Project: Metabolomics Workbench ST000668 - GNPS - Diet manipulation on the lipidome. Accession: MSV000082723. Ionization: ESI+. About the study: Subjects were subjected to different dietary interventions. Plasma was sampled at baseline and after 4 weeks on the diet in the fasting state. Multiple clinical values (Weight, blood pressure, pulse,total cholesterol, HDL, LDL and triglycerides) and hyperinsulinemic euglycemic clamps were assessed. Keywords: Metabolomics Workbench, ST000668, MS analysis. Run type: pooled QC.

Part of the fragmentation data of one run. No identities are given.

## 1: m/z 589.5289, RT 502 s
strong (>30%): 553.4586
medium (5-30%): 576.5314 59.0622 478.3889 149.0225 391.2773
weak (<5%): 391.2908 475.2853 589.5213 279.1563

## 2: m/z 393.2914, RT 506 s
strong (>30%): 149.0227 150.0259 151.0271 195.0163 279.0922 219.0587
medium (5-30%): 177.0437 237.0663 195.0540 279.1101

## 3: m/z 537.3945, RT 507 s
strong (>30%): 537.3957 149.0220 391.2820
medium (5-30%): 436.3378 167.0335 279.1544 191.0711 279.0927 219.0568 151.0282

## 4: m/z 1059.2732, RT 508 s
strong (>30%): 579.5342
medium (5-30%): 619.5286 694.5370 1059.2793
weak (<5%): 537.3953

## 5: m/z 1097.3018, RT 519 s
strong (>30%): 1056.2766 1097.3031
medium (5-30%): 371.1011 445.1204 355.0703 429.0885
weak (<5%): 59.0624

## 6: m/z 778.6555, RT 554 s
strong (>30%): 640.6275
medium (5-30%): 743.6212 778.6565
weak (<5%): 491.3386 761.6286

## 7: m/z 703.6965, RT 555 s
strong (>30%): 703.6971
medium (5-30%): 640.6279 696.5944
weak (<5%): 360.3531 581.5399 701.4512

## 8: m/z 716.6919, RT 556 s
strong (>30%): 703.6965 716.6901
medium (5-30%): 59.0628 640.6263 696.5948

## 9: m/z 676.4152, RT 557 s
strong (>30%): 641.6301 361.3561 360.3524
medium (5-30%): 640.6287 643.2851 659.6431
weak (<5%): 642.9158 642.6923 643.4814 639.5804

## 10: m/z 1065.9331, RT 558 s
strong (>30%): 642.6356 391.2850 640.6293
medium (5-30%): 675.6647 1065.9436 361.3553 360.3526 149.0233 362.3593
weak (<5%): 279.1592

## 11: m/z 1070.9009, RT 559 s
strong (>30%): 413.2674 680.6223 1070.8998 640.6285 391.2851
medium (5-30%): 642.6349 675.6666 1065.9464

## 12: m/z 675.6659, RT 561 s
strong (>30%): 640.6277 360.3524
medium (5-30%): 675.6656 642.2810 658.6403 642.4776
weak (<5%): 641.6909 641.9136 642.6674 638.5813
